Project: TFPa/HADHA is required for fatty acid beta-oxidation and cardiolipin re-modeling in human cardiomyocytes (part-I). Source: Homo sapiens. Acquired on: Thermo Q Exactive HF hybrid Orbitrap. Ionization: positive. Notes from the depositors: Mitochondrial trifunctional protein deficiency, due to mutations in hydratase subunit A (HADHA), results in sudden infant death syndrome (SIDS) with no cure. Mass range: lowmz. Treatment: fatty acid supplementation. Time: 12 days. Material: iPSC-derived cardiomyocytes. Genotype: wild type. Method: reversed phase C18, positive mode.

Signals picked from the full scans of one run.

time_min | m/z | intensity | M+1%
4.55 | 851.2510 | 5.3e5 | 85
4.55 | 195.6445 | 5.1e5 | -
4.55 | 905.5934 | 4.0e5 | 45
4.55 | 195.8895 | 3.7e5 | -
4.55 | 511.4719 | 2.5e5 | 18
4.55 | 872.5372 | 2.5e5 | -
4.55 | 493.4082 | 2.2e5 | -
4.56 | 862.5097 | 4.6e5 | 53
4.57 | 195.6387 | 8.3e5 | -
4.57 | 1182.7540 | 4.0e5 | -
4.57 | 805.0519 | 4.0e5 | -
4.57 | 786.5285 | 3.1e5 | 47
4.57 | 826.6054 | 3.0e5 | 52
4.57 | 214.0739 | 2.6e5 | -
4.57 | 195.8953 | 2.4e5 | -
4.57 | 887.5650 | 2.1e5 | -
4.57 | 790.5344 | 1.8e5 | -
4.57 | 144.1747 | 5.1e5 | -
4.57 | 469.3650 | 3.0e5 | -
4.58 | 797.5293 | 1.7e6 | 53
4.58 | 718.5378 | 5.6e5 | 47
4.58 | 819.5121 | 5.3e5 | 72
4.58 | 788.6272 | 2.7e5 | -
4.58 | 464.4103 | 1.9e5 | -
4.59 | 740.5600 | 6.9e5 | 52
4.59 | 752.5212 | 3.9e5 | -
4.59 | 611.5406 | 3.7e5 | -
4.59 | 575.5511 | 2.6e5 | -
4.60 | 226.2165 | 1.9e5 | -
4.61 | 794.5785 | 7.2e5 | -
4.61 | 726.9429 | 5.7e5 | -
4.62 | 176.1459 | 1.8e6 | -
4.62 | 1076.8418 | 9.5e5 | 143
4.62 | 124.9998 | 8.3e5 | -
4.62 | 708.7337 | 7.7e5 | -
4.62 | 698.4723 | 7.7e5 | -
4.62 | 176.3966 | 4.0e5 | -
4.62 | 1065.8490 | 3.5e5 | 139
4.62 | 189.1401 | 3.2e5 | -
4.62 | 189.3862 | 2.3e5 | -
4.63 | 189.1349 | 5.4e5 | -
4.63 | 722.5481 | 3.6e5 | -
4.63 | 681.3150 | 5.6e5 | -
4.64 | 681.3344 | 4.2e5 | -
4.65 | 1078.3432 | 5.0e5 | -
4.65 | 135.0837 | 4.9e5 | -
4.65 | 723.0492 | 3.7e5 | -
4.65 | 601.5186 | 3.6e5 | -
4.66 | 726.0589 | 9.7e5 | -
4.66 | 721.5865 | 8.7e5 | 50
4.66 | 862.6229 | 3.8e5 | 41
4.66 | 728.5646 | 3.2e5 | -
4.66 | 341.3050 | 2.9e5 | -
4.66 | 224.2007 | 2.4e5 | -
4.66 | 752.5201 | 2.4e5 | -
4.66 | 878.5751 | 2.1e5 | -
4.67 | 551.5031 | 1.1e6 | 43
4.67 | 159.0110 | 5.8e5 | -
4.67 | 139.1229 | 3.3e5 | -
4.67 | 772.5456 | 2.7e5 | -
4.67 | 138.0913 | 2.3e5 | -
4.67 | 793.5434 | 2.2e5 | -
4.67 | 714.5429 | 1.9e5 | -
4.68 | 233.1118 | 4.5e5 | -
4.68 | 797.5283 | 2.6e5 | -
4.68 | 833.5152 | 2.6e5 | -
4.68 | 884.6059 | 2.1e5 | -
4.68 | 753.5653 | 1.8e5 | -
4.69 | 804.5514 | 9.6e5 | 52
4.69 | 242.1205 | 2.5e5 | -
4.69 | 121.0284 | 2.2e5 | -
4.69 | 765.5612 | 1.7e6 | -
4.69 | 828.5547 | 1.1e6 | 57
4.69 | 830.5660 | 6.7e5 | 62
4.69 | 729.0212 | 6.2e5 | -
4.69 | 779.5398 | 5.3e5 | -
4.69 | 191.0702 | 5.2e5 | -
4.69 | 124.0869 | 3.7e5 | -
4.69 | 796.5084 | 3.2e5 | -
4.69 | 727.5369 | 2.6e5 | -
4.69 | 338.2325 | 2.5e5 | -
4.70 | 786.4774 | 4.3e5 | 51
4.70 | 744.4940 | 2.8e5 | -
4.70 | 762.5038 | 2.1e5 | -
4.71 | 214.0774 | 8.0e5 | -
4.71 | 717.5290 | 6.2e5 | 68
4.71 | 219.0474 | 5.4e5 | -
4.71 | 302.1443 | 4.2e5 | -
4.71 | 888.5679 | 2.2e5 | -
4.71 | 210.0582 | 1.9e5 | -
4.72 | 150.0266 | 1.6e6 | 7
4.72 | 930.6058 | 1.1e6 | 53
4.72 | 380.2792 | 1.1e6 | 30
4.72 | 206.0892 | 8.2e5 | -
4.72 | 367.2671 | 5.9e5 | -
4.72 | 352.2482 | 4.6e5 | -
4.72 | 146.0633 | 2.4e5 | -
4.72 | 283.2741 | 2.2e5 | -
4.72 | 653.5498 | 1.0e6 | 42
4.72 | 413.2658 | 7.3e5 | -
4.72 | 436.3417 | 6.8e5 | -
4.72 | 818.5906 | 6.4e5 | 53
4.72 | 132.1382 | 5.4e5 | -
4.72 | 492.4042 | 5.1e5 | -
4.72 | 194.1174 | 4.5e5 | -
4.72 | 913.5805 | 4.5e5 | -
4.72 | 124.9998 | 4.0e5 | -
4.72 | 338.3415 | 2.8e5 | -
4.72 | 177.1372 | 2.0e5 | -
4.72 | 740.0479 | 2.0e5 | -
4.73 | 176.6361 | 2.4e6 | -
4.73 | 812.5435 | 2.2e6 | -
4.73 | 184.0732 | 1.7e6 | -
4.73 | 176.8819 | 1.6e6 | -
4.73 | 478.3889 | 1.0e6 | 32
4.73 | 176.8868 | 9.7e5 | -
4.73 | 740.5572 | 9.2e5 | 58
4.73 | 182.3941 | 8.2e5 | -
4.73 | 209.0807 | 8.0e5 | -
4.73 | 717.5677 | 5.7e5 | -
4.73 | 182.3993 | 4.8e5 | -
4.73 | 801.5637 | 4.0e5 | -
4.73 | 182.6451 | 4.0e5 | -
4.73 | 816.5877 | 3.9e5 | -
4.73 | 799.5649 | 3.7e5 | -
4.73 | 211.1935 | 3.4e5 | -
4.73 | 177.1328 | 3.3e5 | -
4.73 | 935.5624 | 3.2e5 | -
4.73 | 729.9936 | 3.0e5 | -
4.74 | 698.5570 | 6.0e5 | 50
4.74 | 337.2736 | 3.8e5 | -
4.74 | 340.2927 | 3.0e5 | -
4.74 | 202.1431 | 1.8e5 | -
4.74 | 156.1130 | 1.3e6 | -
4.74 | 129.1021 | 7.7e5 | -
4.74 | 738.5483 | 7.3e5 | 41
4.74 | 376.3955 | 2.6e5 | -
4.74 | 371.2402 | 2.6e5 | -
4.75 | 722.5113 | 1.9e6 | 47
4.75 | 716.5656 | 1.7e6 | -
4.75 | 813.5467 | 9.3e5 | -
4.75 | 214.1017 | 7.8e5 | -
4.75 | 798.5632 | 6.8e5 | -
4.75 | 159.0302 | 6.1e5 | -
4.75 | 786.5301 | 5.9e5 | -
4.75 | 858.5258 | 4.4e5 | -
4.75 | 797.5281 | 3.8e5 | -
4.75 | 212.0739 | 3.5e5 | -
4.75 | 445.3675 | 2.9e5 | -
4.75 | 714.5412 | 2.4e5 | -
4.76 | 790.5371 | 1.2e6 | 51
4.76 | 714.5063 | 8.1e5 | -
4.76 | 736.5126 | 6.3e5 | -
4.76 | 678.5428 | 5.4e5 | -
4.76 | 365.3049 | 5.0e5 | -
4.76 | 200.0737 | 4.5e5 | -
4.76 | 688.4928 | 4.3e5 | -
4.76 | 160.0227 | 3.8e5 | -
4.76 | 258.0974 | 3.2e5 | -
4.76 | 447.3467 | 2.6e5 | -
4.76 | 323.1963 | 2.4e5 | -
4.77 | 754.5355 | 2.3e6 | -
4.77 | 236.1674 | 9.0e5 | -
4.77 | 281.1647 | 5.3e5 | -
4.77 | 747.6005 | 3.0e5 | -
4.77 | 242.1205 | 2.7e5 | -
4.77 | 325.2203 | 5.4e5 | -
4.77 | 587.5514 | 5.3e5 | -
4.77 | 187.0575 | 4.6e5 | -
4.77 | 419.3151 | 2.9e5 | -
4.77 | 142.0039 | 2.7e5 | -
4.77 | 393.2902 | 2.6e5 | -
4.77 | 350.2542 | 2.6e5 | -
4.78 | 228.1048 | 3.1e5 | -
4.78 | 437.3457 | 2.3e5 | -
4.78 | 186.0533 | 1.7e5 | -
4.79 | 755.5399 | 1.3e6 | -
4.79 | 728.5599 | 6.0e5 | -
4.79 | 183.1402 | 2.4e6 | -
4.79 | 750.5639 | 2.0e6 | 66
4.79 | 183.3857 | 1.6e6 | -
4.79 | 183.3909 | 1.1e6 | -
4.79 | 733.6181 | 1.0e6 | -
4.79 | 226.1435 | 9.7e5 | -
4.79 | 770.5697 | 9.7e5 | 53
4.79 | 156.8806 | 8.4e5 | -
4.79 | 156.8845 | 6.1e5 | -
4.79 | 226.1501 | 6.1e5 | -
4.79 | 811.5905 | 5.7e5 | -
4.79 | 742.5733 | 4.8e5 | -
4.79 | 583.3238 | 4.8e5 | -
4.79 | 226.3945 | 4.4e5 | -
4.79 | 183.6367 | 3.6e5 | -
4.79 | 221.8872 | 3.5e5 | -
4.79 | 157.1316 | 3.2e5 | -
4.79 | 157.1351 | 2.9e5 | -
4.79 | 226.4008 | 2.8e5 | -
4.79 | 183.6412 | 2.6e5 | -
4.79 | 447.3834 | 2.0e5 | -
4.80 | 341.3051 | 4.8e5 | -
4.80 | 932.6197 | 2.2e5 | -
4.81 | 863.5638 | 5.7e5 | -
4.81 | 717.5894 | 4.6e5 | -
4.82 | 603.2935 | 5.5e5 | -
4.83 | 304.2113 | 1.3e6 | -
4.83 | 930.6044 | 8.7e5 | -
4.83 | 653.5505 | 3.7e5 | -
4.84 | 196.3913 | 3.1e5 | -
4.85 | 215.0876 | 5.0e5 | -
4.85 | 794.5609 | 3.3e5 | -
4.86 | 793.5588 | 1.0e6 | 63
4.86 | 770.9194 | 6.2e5 | -
4.86 | 794.4796 | 5.8e5 | -
4.86 | 551.5035 | 7.6e5 | -
4.87 | 740.5587 | 7.5e5 | -
4.88 | 768.5573 | 3.6e5 | -
4.88 | 814.5489 | 2.0e6 | -
4.88 | 863.5642 | 1.4e6 | 50
4.88 | 754.5369 | 1.2e6 | 64
4.88 | 701.5747 | 1.1e6 | -
4.88 | 304.2139 | 8.8e5 | -
4.88 | 135.0836 | 2.4e5 | -
4.88 | 129.1021 | 2.2e5 | -
4.89 | 830.5653 | 2.0e6 | 60
4.90 | 202.1484 | 2.4e6 | -
4.90 | 790.5369 | 1.9e6 | 28
4.90 | 202.3932 | 1.8e6 | -
4.90 | 791.5777 | 1.3e6 | -
4.90 | 202.3991 | 1.1e6 | -
4.91 | 790.5743 | 1.6e6 | -
4.91 | 124.9997 | 9.9e5 | -
4.92 | 190.1400 | 2.1e6 | -
4.92 | 190.1455 | 1.3e6 | -
4.92 | 760.4937 | 1.1e6 | -
4.93 | 769.5597 | 1.8e6 | -
4.93 | 758.1851 | 1.2e6 | -
4.94 | 764.3432 | 1.0e6 | -
4.94 | 215.0878 | 5.7e5 | -
4.95 | 216.0953 | 9.2e5 | -
4.95 | 219.0475 | 6.9e5 | -
4.95 | 752.8588 | 6.1e5 | -
4.96 | 770.0609 | 1.1e6 | 93
4.96 | 536.5032 | 3.3e5 | -
4.96 | 236.0738 | 6.6e5 | -
4.96 | 130.1616 | 2.6e5 | -
4.98 | 742.5733 | 8.6e5 | 27
4.98 | 837.6091 | 5.5e5 | -
4.98 | 279.1680 | 2.7e5 | -
4.98 | 796.5824 | 9.6e5 | -
4.98 | 691.5117 | 2.8e5 | -
4.98 | 815.5611 | 2.3e5 | -
4.98 | 794.0597 | 2.2e5 | -
4.99 | 816.5900 | 8.9e5 | 61
4.99 | 233.1122 | 3.3e5 | -
5.00 | 196.3991 | 2.0e6 | -
5.00 | 603.5339 | 1.9e6 | 44
5.00 | 792.5820 | 1.8e6 | -
5.00 | 842.6270 | 1.7e6 | 61
5.00 | 775.5474 | 9.1e5 | -
5.00 | 762.5010 | 9.0e5 | -
5.00 | 196.6441 | 7.6e5 | -
5.00 | 774.5429 | 5.1e5 | -
5.00 | 196.6496 | 5.0e5 | -
5.00 | 784.9841 | 4.8e5 | -
5.00 | 185.1274 | 4.0e5 | -
5.00 | 754.5359 | 2.4e5 | -
5.00 | 784.1742 | 1.8e5 | -
5.01 | 795.5742 | 9.3e5 | 115
5.01 | 778.5619 | 6.8e5 | -
5.01 | 790.6793 | 6.4e5 | -
5.01 | 828.6236 | 4.7e5 | -
5.01 | 807.0685 | 4.6e5 | -
5.01 | 170.0963 | 1.9e5 | -
5.01 | 785.5202 | 7.5e5 | -
5.01 | 735.5635 | 3.5e5 | -
5.02 | 206.0893 | 6.9e5 | -
5.02 | 690.5071 | 6.8e5 | -
5.02 | 890.5827 | 5.1e5 | -
5.02 | 797.5874 | 3.8e5 | -
5.02 | 822.5395 | 3.8e5 | -
5.03 | 736.5279 | 4.2e5 | -
5.03 | 436.3420 | 3.5e5 | -
5.03 | 325.2204 | 2.7e5 | -
5.03 | 447.3464 | 2.6e5 | -
5.03 | 228.1049 | 2.4e5 | -
5.04 | 131.1623 | 1.9e6 | -
5.04 | 889.5801 | 1.1e6 | -
5.04 | 301.1409 | 8.0e5 | -
5.04 | 747.6034 | 6.6e5 | 57
5.04 | 300.1444 | 4.4e5 | -
5.04 | 861.6193 | 4.1e5 | -
5.04 | 554.5620 | 3.3e5 | -
5.04 | 282.2791 | 2.7e5 | -
5.04 | 167.0339 | 2.4e5 | -
5.04 | 698.5116 | 2.3e5 | -
5.04 | 195.1573 | 2.3e5 | -
5.04 | 479.3924 | 2.2e5 | -
5.04 | 187.0574 | 2.2e5 | -
5.05 | 596.6083 | 1.5e6 | 41
5.05 | 610.6239 | 6.6e5 | 53
5.05 | 129.1021 | 4.5e5 | -
5.05 | 868.6428 | 3.9e5 | -
5.05 | 236.1676 | 3.6e5 | -
5.05 | 166.0975 | 3.4e5 | -
5.05 | 352.2481 | 3.3e5 | -
5.05 | 925.2706 | 3.2e5 | -
5.05 | 341.3051 | 3.2e5 | -
5.05 | 625.5178 | 2.4e5 | -
5.05 | 788.5175 | 8.4e5 | 50
5.05 | 924.2696 | 3.3e5 | -
5.05 | 770.5502 | 3.3e5 | -
5.05 | 138.0914 | 2.5e5 | -
5.05 | 492.4043 | 2.5e5 | -
5.06 | 135.0837 | 4.8e5 | -
5.06 | 798.5601 | 2.5e5 | -
5.07 | 777.5622 | 3.0e5 | -
5.07 | 586.4380 | 3.0e5 | -
5.07 | 191.8907 | 1.9e6 | -
5.07 | 770.5864 | 1.4e6 | -
5.07 | 191.6365 | 1.2e6 | 29
5.07 | 191.8963 | 1.2e6 | -
5.07 | 748.5742 | 1.2e6 | -
5.07 | 339.2898 | 7.7e5 | -
5.07 | 191.6319 | 6.7e5 | -
5.07 | 191.8869 | 5.0e5 | -
5.07 | 191.8823 | 3.8e5 | -
5.07 | 192.1468 | 2.4e5 | -
5.08 | 142.0039 | 1.8e5 | -
5.10 | 304.2078 | 5.9e5 | -
5.10 | 794.5580 | 3.7e5 | -
5.10 | 873.5838 | 5.8e5 | -
5.11 | 747.5376 | 3.8e5 | -
5.12 | 156.1131 | 9.8e5 | -
5.12 | 1052.7090 | 7.5e5 | 92
5.12 | 187.0615 | 3.7e5 | -
5.12 | 762.5296 | 1.9e5 | -
5.13 | 165.0910 | 2.2e6 | -
5.13 | 366.2637 | 1.7e6 | 33
5.13 | 478.3890 | 1.1e6 | -
5.13 | 517.4851 | 1.1e6 | 45
5.13 | 796.5469 | 9.5e5 | 62
5.13 | 800.5789 | 6.3e5 | -
5.13 | 236.0738 | 5.8e5 | -
5.13 | 613.5551 | 4.4e5 | -
5.13 | 772.5479 | 4.3e5 | -
5.13 | 200.0738 | 4.0e5 | -
5.13 | 203.6364 | 2.8e5 | -
5.14 | 217.0887 | 7.1e5 | -
5.14 | 236.1676 | 5.8e5 | -
5.14 | 492.4046 | 4.6e5 | -
5.14 | 160.0228 | 4.3e5 | -
5.14 | 861.6193 | 3.8e5 | -
5.14 | 198.1496 | 1.6e6 | -
5.14 | 198.3945 | 1.2e6 | -
5.14 | 836.5396 | 1.0e6 | 61
5.14 | 198.4005 | 8.2e5 | -
5.14 | 531.5009 | 6.0e5 | -
5.14 | 765.5238 | 4.9e5 | -
5.14 | 736.5847 | 4.7e5 | 45
5.14 | 352.2484 | 3.9e5 | -
5.14 | 139.1229 | 3.4e5 | -
5.14 | 152.0473 | 2.0e5 | -
5.14 | 185.6358 | 1.8e5 | -
5.15 | 833.5847 | 8.0e5 | -
5.15 | 202.6464 | 6.0e5 | -
5.15 | 191.0702 | 5.6e5 | -
5.15 | 209.0808 | 5.3e5 | -
5.15 | 202.6522 | 3.8e5 | -
5.15 | 479.3925 | 3.6e5 | -
5.15 | 185.6313 | 2.9e5 | -
5.15 | 202.9028 | 2.0e5 | -
5.15 | 150.0266 | 1.8e6 | -
5.15 | 281.1650 | 4.6e5 | -
5.15 | 393.2900 | 3.3e5 | -
5.15 | 202.8975 | 2.9e5 | -
5.17 | 832.5821 | 1.6e6 | -
5.17 | 764.5197 | 8.6e5 | -
5.17 | 380.2793 | 8.5e5 | -
5.17 | 822.6008 | 3.7e5 | -
5.17 | 185.6453 | 3.4e5 | -
5.17 | 325.2202 | 3.2e5 | -
5.17 | 780.5520 | 3.1e5 | -
5.17 | 350.2541 | 3.0e5 | -
5.18 | 232.1194 | 8.5e5 | -
5.18 | 219.0474 | 5.2e5 | -
5.18 | 164.1362 | 3.7e5 | -
5.18 | 212.0740 | 3.2e5 | -
5.18 | 188.0547 | 2.8e5 | -
5.19 | 301.1408 | 9.5e5 | -
5.19 | 125.1073 | 3.2e5 | -
5.19 | 242.1206 | 3.1e5 | -
5.19 | 283.2742 | 2.6e5 | -
5.20 | 192.1439 | 2.2e6 | 14
5.20 | 764.5563 | 1.7e6 | 46
5.20 | 192.1495 | 1.4e6 | -
5.20 | 324.2168 | 1.3e6 | -
5.20 | 192.3947 | 1.0e6 | -
5.20 | 192.4004 | 6.7e5 | -
5.20 | 185.6401 | 5.3e5 | -
5.20 | 762.6016 | 3.9e5 | -
